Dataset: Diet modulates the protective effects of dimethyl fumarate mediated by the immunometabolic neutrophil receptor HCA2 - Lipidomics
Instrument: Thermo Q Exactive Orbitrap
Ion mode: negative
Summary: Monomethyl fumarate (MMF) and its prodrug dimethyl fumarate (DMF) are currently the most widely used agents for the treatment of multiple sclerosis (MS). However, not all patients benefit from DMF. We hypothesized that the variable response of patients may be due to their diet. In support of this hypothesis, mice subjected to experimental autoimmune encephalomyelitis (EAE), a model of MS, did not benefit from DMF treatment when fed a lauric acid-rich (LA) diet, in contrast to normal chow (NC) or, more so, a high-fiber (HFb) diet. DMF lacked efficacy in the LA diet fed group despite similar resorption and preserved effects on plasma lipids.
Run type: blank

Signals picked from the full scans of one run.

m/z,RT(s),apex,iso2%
323.221,283,4.8e4,-
340.211,283,4.1e4,-
665.357,283,3.8e4,-
815.363,283,3.5e4,-
941.383,283,3.3e4,-
873.395,283,3.3e4,-
527.184,283,3.2e4,-
737.419,283,3.1e4,-
805.407,283,3.0e4,-
1009.372,283,3.0e4,-
663.160,283,3.0e4,-
799.135,283,3.0e4,-
1225.779,283,2.8e4,-
459.196,283,2.7e4,-
414.339,283,2.7e4,-
533.456,283,2.6e4,-
731.147,283,2.6e4,-
385.192,283,2.6e4,-
605.127,283,2.5e4,-
867.123,283,2.5e4,-
595.172,283,2.3e4,-
1145.345,283,2.2e4,-
391.135,283,2.2e4,-
669.432,283,2.0e4,-
594.397,283,2.0e4,-
1077.358,283,1.8e4,-
935.112,283,1.8e4,-
355.159,285,3.3e4,-
381.106,285,2.1e4,-
264.197,285,2.1e4,-
255.233,285,2.0e4,-
546.283,286,4.1e4,-
437.343,286,2.6e4,-
1285.765,292,3.8e4,32
433.333,296,2.1e4,-
489.396,297,2.6e4,-
487.380,301,6.2e4,-
985.607,301,4.6e4,-
1050.619,301,3.0e4,-
1165.686,301,2.4e4,-
669.460,301,1.9e4,-
533.293,302,2.1e4,-
1266.732,304,3.5e4,48
698.762,311,4.8e4,-
1149.690,311,4.3e4,-
762.853,311,2.4e4,-
996.823,311,2.0e4,-
457.288,313,4.1e4,-
854.831,313,2.4e4,-
556.881,313,2.1e4,-
868.848,313,2.0e4,-
984.593,313,1.9e4,-
692.855,313,1.8e4,-
985.606,314,5.2e4,-
1029.593,314,3.0e4,-
937.582,316,3.1e4,-
530.866,316,2.5e4,-
544.881,316,1.9e4,-
442.096,317,4.8e4,-
1221.749,323,2.9e4,-
395.244,324,4.1e4,-
1286.762,324,3.9e4,30
1259.740,324,3.9e4,65
463.323,330,6.2e4,-
441.089,330,4.5e4,-
1151.706,330,3.1e4,-
462.302,334,2.4e4,-
955.597,337,2.8e4,-
1149.692,338,4.2e4,-
461.307,343,2.2e4,-
969.614,346,2.7e4,-
1133.696,350,7.1e4,-
997.446,350,5.6e4,-
351.252,350,5.4e4,-
895.155,350,4.9e4,-
413.223,350,4.6e4,-
759.179,350,4.2e4,-
623.203,350,3.8e4,-
368.242,350,3.4e4,-
1133.422,350,3.4e4,-
1303.699,350,3.2e4,-
871.426,350,3.0e4,33
487.228,350,2.9e4,-
1031.131,350,2.6e4,-
1201.411,350,2.5e4,-
1167.725,350,2.5e4,-
1079.449,350,2.4e4,-
1235.712,350,2.1e4,-
841.182,350,2.1e4,-
1439.673,350,2.0e4,-
991.429,350,1.8e4,-
1109.694,350,1.8e4,-
977.158,350,1.8e4,-
1065.434,351,6.0e4,-
383.190,351,5.5e4,-
827.167,351,5.3e4,-
929.458,351,5.1e4,-
793.483,351,4.6e4,-
283.265,351,4.0e4,-
555.215,351,3.9e4,-
677.436,351,3.9e4,-
691.191,351,3.8e4,-
861.470,351,3.7e4,-
963.144,351,3.3e4,-
725.495,351,2.7e4,-
909.170,351,2.5e4,-
589.519,351,2.1e4,-
626.878,351,1.9e4,-
821.150,351,1.9e4,-
1099.736,351,1.8e4,-
633.158,354,3.3e4,-
971.629,358,6.3e4,21
459.328,359,5.3e4,-
969.613,359,2.5e4,-
1189.759,361,1.9e4,-
1224.767,365,1.9e4,-
677.404,366,4.0e4,-
709.433,366,3.2e4,-
1239.757,366,2.9e4,32
1367.751,366,1.8e4,-
1223.763,375,2.1e4,-
1135.711,378,7.9e4,33
1004.190,378,6.9e4,48
977.171,378,2.7e4,62
877.218,385,1.8e4,67
1133.695,386,5.8e4,-
1182.712,386,2.5e4,34
498.785,390,2.2e4,-
352.854,390,1.9e4,-
512.801,390,1.8e4,-
1207.768,410,3.1e4,-
1223.762,410,1.8e4,-
1027.617,411,1.9e4,-
512.801,416,2.9e4,-
1173.764,418,4.2e4,-
650.405,419,3.3e4,-
845.590,420,4.6e4,-
1306.768,422,2.7e4,-
961.606,423,6.2e4,23
983.588,423,5.9e4,23
598.853,423,5.7e4,-
666.841,423,4.7e4,-
1281.666,423,4.6e4,-
1351.755,423,3.5e4,70
612.869,423,3.1e4,-
1319.690,423,2.8e4,-
1353.673,423,2.7e4,-
680.857,423,2.7e4,-
913.580,423,2.3e4,-
408.906,423,2.3e4,-
802.816,423,2.1e4,-
816.832,423,2.0e4,-
884.820,423,1.7e4,-
1205.755,423,1.7e4,-
1291.696,425,5.1e4,-
1336.691,425,3.2e4,-
734.828,425,2.5e4,-
472.834,425,2.4e4,-
1326.667,425,2.1e4,-
755.878,426,2.2e4,-
1188.743,426,2.0e4,-
808.837,426,1.8e4,-
1207.767,427,3.9e4,-
1206.756,427,1.9e4,-
394.891,429,3.4e4,-
498.785,429,2.8e4,-
540.821,429,2.6e4,-
512.800,429,2.6e4,-
1122.513,429,1.9e4,-
986.537,430,3.4e4,-
1054.525,431,2.3e4,-
845.591,438,3.4e4,-
650.405,438,3.4e4,-
620.394,438,2.0e4,-
680.416,438,1.9e4,-
1193.750,445,2.5e4,57
951.236,446,1.8e4,-
952.238,446,1.8e4,-
417.338,449,7.5e4,-
1725.280,449,7.2e4,76
835.684,449,6.6e4,26
463.343,449,3.8e4,-
622.282,449,2.4e4,-
480.334,449,1.8e4,-
479.374,449,1.8e4,-
546.266,450,2.6e4,-
918.605,450,1.9e4,-
599.240,453,3.6e4,-
588.209,453,3.6e4,-
612.290,453,3.2e4,-
782.640,455,4.3e4,15
540.822,458,1.8e4,-
853.677,461,5.2e4,16
1175.780,471,2.0e4,-
768.624,478,3.8e4,16
726.532,490,4.8e4,-
415.322,493,1.9e4,-
734.828,497,3.9e4,-
1337.678,499,7.5e4,-
714.845,499,6.4e4,-
